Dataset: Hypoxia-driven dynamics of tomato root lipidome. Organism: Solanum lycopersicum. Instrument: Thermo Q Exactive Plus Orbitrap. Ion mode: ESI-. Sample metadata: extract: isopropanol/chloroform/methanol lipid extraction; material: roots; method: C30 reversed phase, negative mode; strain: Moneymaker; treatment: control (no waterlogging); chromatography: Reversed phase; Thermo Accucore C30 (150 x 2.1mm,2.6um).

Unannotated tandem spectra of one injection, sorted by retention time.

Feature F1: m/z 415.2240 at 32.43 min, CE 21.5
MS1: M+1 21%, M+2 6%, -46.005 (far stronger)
212.910 (100%)
117.022 (71%)
244.726 (69%)
287.773 (68%)
247.807 (67%)

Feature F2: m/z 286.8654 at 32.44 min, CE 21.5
254.875 (100%)
160.888 (10%)
112.984 (9%)
254.902 (5%)
98.093 (3%)
148.015 (3%)
122.068 (3%)
200.223 (3%)
73.086 (2%)

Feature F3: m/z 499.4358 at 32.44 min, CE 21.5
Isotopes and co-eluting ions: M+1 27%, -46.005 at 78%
499.435 (100%)
407.389 (6%)
112.984 (5%)
91.021 (2%)
243.124 (2%)
282.761 (2%)
56.064 (2%)

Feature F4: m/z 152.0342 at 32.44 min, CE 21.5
152.034 (100%)
69.933 (17%)
69.928 (6%)
122.036 (6%)
133.099 (2%)

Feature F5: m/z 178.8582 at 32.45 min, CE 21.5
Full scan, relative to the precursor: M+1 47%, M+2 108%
178.858 (100%)
144.870 (22%)
84.989 (7%)
162.890 (6%)
89.023 (3%)
162.023 (3%)
134.874 (3%)
161.885 (3%)
151.076 (2%)
59.012 (2%)

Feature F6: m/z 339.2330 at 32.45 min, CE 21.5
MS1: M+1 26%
339.233 (100%)
163.111 (4%)

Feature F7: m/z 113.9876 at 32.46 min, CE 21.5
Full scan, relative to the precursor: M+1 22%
68.994 (100%)
69.998 (87%)
113.988 (15%)
59.049 (5%)
57.033 (4%)
97.930 (2%)
86.951 (2%)
96.965 (1%)
60.027 (1%)

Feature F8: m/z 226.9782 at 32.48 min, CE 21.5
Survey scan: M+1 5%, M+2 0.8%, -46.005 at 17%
112.984 (100%)
68.994 (8%)

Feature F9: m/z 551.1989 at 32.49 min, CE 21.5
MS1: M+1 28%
112.984 (100%)
68.994 (11%)

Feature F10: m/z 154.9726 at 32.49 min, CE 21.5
112.984 (100%)
60.986 (28%)
68.994 (18%)
58.990 (12%)
154.973 (3%)
101.037 (2%)
111.044 (2%)
111.081 (1%)

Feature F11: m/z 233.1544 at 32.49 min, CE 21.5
233.152 (100%)
138.999 (34%)
200.939 (17%)
201.940 (15%)
112.984 (12%)
188.942 (6%)
200.866 (6%)
159.893 (4%)
158.892 (4%)
201.864 (4%)
157.884 (3%)
137.003 (2%)
101.932 (2%)
68.994 (1%)
101.924 (1%)
83.049 (1%)
176.941 (1%)
120.081 (1%)
158.883 (1%)
187.940 (1%)
158.931 (1%)

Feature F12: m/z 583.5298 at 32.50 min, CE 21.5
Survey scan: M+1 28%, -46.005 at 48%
583.529 (100%)
491.485 (5%)
91.021 (4%)
133.068 (4%)
264.292 (2%)
282.728 (2%)

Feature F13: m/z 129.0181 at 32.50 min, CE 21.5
71.011 (100%)
85.028 (86%)
129.018 (51%)
61.987 (28%)

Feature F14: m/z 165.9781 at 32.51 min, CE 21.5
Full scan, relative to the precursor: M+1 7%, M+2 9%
165.978 (100%)
134.006 (1%)
57.974 (1%)

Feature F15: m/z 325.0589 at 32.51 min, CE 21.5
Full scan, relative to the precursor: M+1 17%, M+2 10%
325.059 (100%)
162.025 (32%)
163.032 (15%)
161.017 (1%)

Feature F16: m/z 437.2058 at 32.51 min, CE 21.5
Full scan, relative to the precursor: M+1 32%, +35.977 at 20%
112.984 (100%)
68.994 (8%)
113.023 (1%)

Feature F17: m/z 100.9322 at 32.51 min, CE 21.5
100.932 (100%)
100.945 (62%)
100.925 (53%)
99.924 (42%)
101.023 (4%)

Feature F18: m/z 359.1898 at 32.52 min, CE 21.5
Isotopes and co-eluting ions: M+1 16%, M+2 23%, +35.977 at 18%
233.166 (100%)
112.984 (87%)
295.181 (40%)
265.746 (23%)
249.267 (21%)
50.037 (20%)
79.920 (20%)

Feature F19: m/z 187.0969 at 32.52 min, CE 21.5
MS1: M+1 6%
187.097 (100%)
125.096 (51%)
159.893 (33%)
143.898 (20%)
158.892 (20%)
142.897 (16%)
99.924 (7%)
115.919 (4%)
126.099 (3%)
59.012 (3%)
112.984 (3%)
143.070 (3%)
129.934 (3%)
100.932 (2%)
116.927 (2%)
92.919 (2%)

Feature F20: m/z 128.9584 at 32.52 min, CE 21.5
69.049 (100%)
85.028 (18%)
69.053 (13%)
101.023 (6%)
56.996 (5%)

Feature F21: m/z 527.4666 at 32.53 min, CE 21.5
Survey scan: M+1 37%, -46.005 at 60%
527.466 (100%)
241.913 (2%)
212.910 (2%)
435.418 (2%)
91.021 (2%)
112.984 (1%)
93.016 (1%)
274.967 (1%)
297.072 (1%)
52.028 (1%)
155.152 (1%)
75.980 (1%)

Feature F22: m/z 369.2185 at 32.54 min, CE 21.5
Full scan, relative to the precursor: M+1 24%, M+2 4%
295.181 (100%)
233.166 (68%)
232.986 (25%)

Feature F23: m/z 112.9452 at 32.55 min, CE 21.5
68.994 (100%)
59.049 (2%)

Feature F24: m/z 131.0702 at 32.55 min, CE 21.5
131.070 (100%)
87.044 (93%)
85.065 (56%)
113.925 (39%)

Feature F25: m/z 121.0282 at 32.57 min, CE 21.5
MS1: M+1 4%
121.028 (100%)
70.525 (12%)
94.029 (5%)
70.521 (5%)
71.455 (3%)
82.012 (3%)
72.587 (3%)
62.798 (2%)
80.466 (2%)

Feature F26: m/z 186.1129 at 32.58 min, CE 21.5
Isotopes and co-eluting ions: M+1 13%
186.113 (100%)
125.096 (54%)
158.892 (19%)
142.897 (16%)
112.984 (6%)
99.924 (5%)
137.945 (3%)
59.012 (3%)
62.072 (2%)
63.022 (2%)
143.070 (2%)

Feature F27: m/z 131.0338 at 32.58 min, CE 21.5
87.044 (100%)
131.034 (44%)
85.064 (35%)
113.925 (29%)
61.942 (13%)
112.900 (13%)
69.990 (13%)

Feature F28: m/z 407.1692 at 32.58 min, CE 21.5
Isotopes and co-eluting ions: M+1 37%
112.984 (100%)
68.994 (7%)
132.866 (3%)
97.121 (3%)

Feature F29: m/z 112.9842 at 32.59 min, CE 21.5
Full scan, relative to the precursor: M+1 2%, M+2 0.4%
68.994 (100%)
112.984 (10%)
59.049 (2%)

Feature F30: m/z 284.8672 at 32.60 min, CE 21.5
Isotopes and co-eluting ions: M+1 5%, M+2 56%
252.877 (100%)
158.889 (6%)
112.984 (6%)
284.868 (3%)
249.247 (2%)
158.847 (1%)
88.087 (1%)
89.029 (1%)

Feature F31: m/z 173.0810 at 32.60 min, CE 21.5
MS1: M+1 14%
173.081 (100%)
111.080 (47%)
70.945 (18%)
112.984 (14%)
59.012 (11%)
78.953 (8%)
127.111 (7%)
76.957 (7%)
57.033 (5%)
155.886 (4%)
129.054 (4%)
129.091 (4%)
61.987 (3%)

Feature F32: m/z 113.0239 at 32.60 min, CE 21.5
68.994 (100%)
59.049 (2%)
57.033 (1%)

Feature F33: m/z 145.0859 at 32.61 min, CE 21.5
115.919 (100%)
101.059 (40%)
100.932 (35%)
83.049 (34%)
145.086 (29%)
99.080 (20%)
71.045 (18%)
116.920 (11%)
116.927 (6%)
101.933 (4%)

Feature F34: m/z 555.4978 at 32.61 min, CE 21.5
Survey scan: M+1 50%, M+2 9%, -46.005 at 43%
555.498 (100%)
463.451 (5%)
91.021 (4%)
365.199 (1%)
77.111 (1%)
112.985 (1%)
80.960 (1%)
87.125 (1%)
62.020 (1%)

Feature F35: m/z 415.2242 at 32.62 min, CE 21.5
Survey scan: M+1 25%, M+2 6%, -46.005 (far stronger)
112.985 (100%)
212.910 (87%)
295.182 (66%)
100.115 (59%)
92.973 (58%)
51.982 (56%)

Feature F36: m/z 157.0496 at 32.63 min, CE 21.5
69.098 (100%)
113.925 (73%)
113.059 (49%)
89.023 (47%)
157.050 (24%)
98.938 (22%)
139.891 (5%)
140.989 (4%)
118.873 (4%)

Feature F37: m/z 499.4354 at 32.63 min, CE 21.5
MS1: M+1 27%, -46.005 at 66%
499.435 (100%)
112.984 (7%)
407.391 (5%)
91.020 (2%)
255.233 (2%)
224.285 (2%)
75.909 (1%)

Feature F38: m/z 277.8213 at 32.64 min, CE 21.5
183.834 (100%)
277.821 (92%)
112.984 (17%)
185.922 (6%)

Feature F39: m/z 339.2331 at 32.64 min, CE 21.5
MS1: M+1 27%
339.233 (100%)
163.111 (4%)

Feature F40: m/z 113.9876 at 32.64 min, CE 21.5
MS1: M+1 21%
68.994 (100%)
69.998 (84%)
113.988 (17%)
69.878 (8%)
59.049 (4%)
57.033 (4%)
70.029 (2%)
56.933 (1%)
61.904 (1%)
